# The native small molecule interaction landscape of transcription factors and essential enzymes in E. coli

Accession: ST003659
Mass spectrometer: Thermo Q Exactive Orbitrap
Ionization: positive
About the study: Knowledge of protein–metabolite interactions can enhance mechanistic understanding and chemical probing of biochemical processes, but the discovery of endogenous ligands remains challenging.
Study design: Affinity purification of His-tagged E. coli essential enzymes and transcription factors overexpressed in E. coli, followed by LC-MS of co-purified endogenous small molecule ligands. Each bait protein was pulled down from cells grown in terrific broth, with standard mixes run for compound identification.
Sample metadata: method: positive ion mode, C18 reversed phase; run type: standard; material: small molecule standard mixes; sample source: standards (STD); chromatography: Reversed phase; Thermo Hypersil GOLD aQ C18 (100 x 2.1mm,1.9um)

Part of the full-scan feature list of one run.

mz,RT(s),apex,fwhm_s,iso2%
191.972,9,2.3e6,25,2
205.988,9,3.2e5,24,-
280.888,10,8.0e5,20,-
363.790,10,6.1e5,17,-
264.873,11,1.1e7,16,2
282.883,11,6.2e6,20,-
246.862,11,3.2e6,12,3
262.878,11,1.5e6,15,-
208.883,11,1.4e6,17,-
352.847,11,1.4e6,21,-
318.792,11,1.0e6,13,6
334.836,11,8.6e5,21,8
263.876,11,7.6e5,13,-
190.872,11,7.3e5,13,-
160.953,11,7.2e5,20,-
296.899,11,6.7e5,14,-
452.772,11,6.3e5,15,10
278.888,11,5.5e5,15,-
236.878,11,5.5e5,17,-
173.962,11,5.0e5,16,-
281.886,11,4.7e5,14,-
349.811,11,4.5e5,17,10
180.888,11,4.2e5,20,-
244.867,11,4.0e5,12,-
206.917,11,4.0e5,21,-
172.990,11,3.6e5,16,-
172.862,11,3.2e5,13,-
309.908,11,3.1e5,23,-
254.889,11,3.0e5,21,-
179.880,11,2.9e5,15,-
324.876,12,7.5e5,15,4
336.803,12,6.2e5,14,15
218.868,12,5.4e5,20,-
158.974,12,5.2e5,19,-
201.865,12,2.7e5,16,-
150.969,12,2.7e5,19,-
162.878,12,2.6e5,14,-
226.894,13,5.5e5,21,-
182.903,27,2.2e6,4,-
248.901,27,6.8e5,5,-
181.903,27,3.5e5,4,-
175.119,28,6.7e6,5,-
162.076,28,4.8e6,6,-
180.087,28,1.9e6,4,-
217.105,28,3.8e5,4,-
254.844,28,3.2e5,5,-
173.079,28,2.9e5,4,-
162.112,29,2.0e7,4,-
189.135,29,4.7e6,4,-
244.079,29,4.3e6,4,-
253.001,29,4.0e6,4,-
258.110,29,3.9e6,5,-
559.096,29,2.1e6,5,8
529.135,29,7.2e5,4,-
242.972,29,6.1e5,5,-
358.035,29,4.7e5,5,-
306.920,29,4.5e5,3,-
328.074,29,3.7e5,4,-
176.103,29,3.3e5,4,-
159.077,29,2.7e5,4,-
190.119,30,2.3e6,4,-
204.087,30,1.1e6,4,-
173.092,30,6.1e5,3,-
186.076,30,5.7e5,4,-
439.054,30,3.6e5,4,-
184.073,30,2.9e5,4,-
263.014,31,4.4e6,4,-
354.030,31,2.1e6,3,-
285.009,31,2.1e6,3,-
245.035,31,4.2e5,3,-
185.001,31,3.7e5,3,-
173.050,31,3.4e5,3,-
158.045,31,2.8e5,3,-
204.123,31,3.5e7,4,1
217.014,31,2.9e7,7,15
282.120,31,2.8e7,4,-
150.077,31,9.2e6,4,-
321.020,31,7.1e6,3,-
153.010,31,6.5e6,5,-
287.978,31,4.5e6,6,9
273.962,31,3.2e6,6,-
269.968,31,2.8e6,5,-
248.928,31,2.7e6,5,6
245.009,31,2.6e6,6,12
150.951,31,2.6e6,6,-
260.956,31,2.5e6,6,-
258.961,31,2.3e6,6,-
277.030,31,2.2e6,3,-
231.055,31,2.1e6,4,-
213.963,31,1.3e6,4,47
264.968,31,1.3e6,6,-
314.000,31,1.2e6,3,-
189.087,31,1.1e6,3,-
195.949,31,9.9e5,7,-
154.008,31,9.6e5,5,-
245.968,31,9.3e5,5,-
309.069,31,9.2e5,3,-
212.934,31,8.9e5,5,-
223.943,31,8.0e5,8,-
219.949,31,7.4e5,7,-
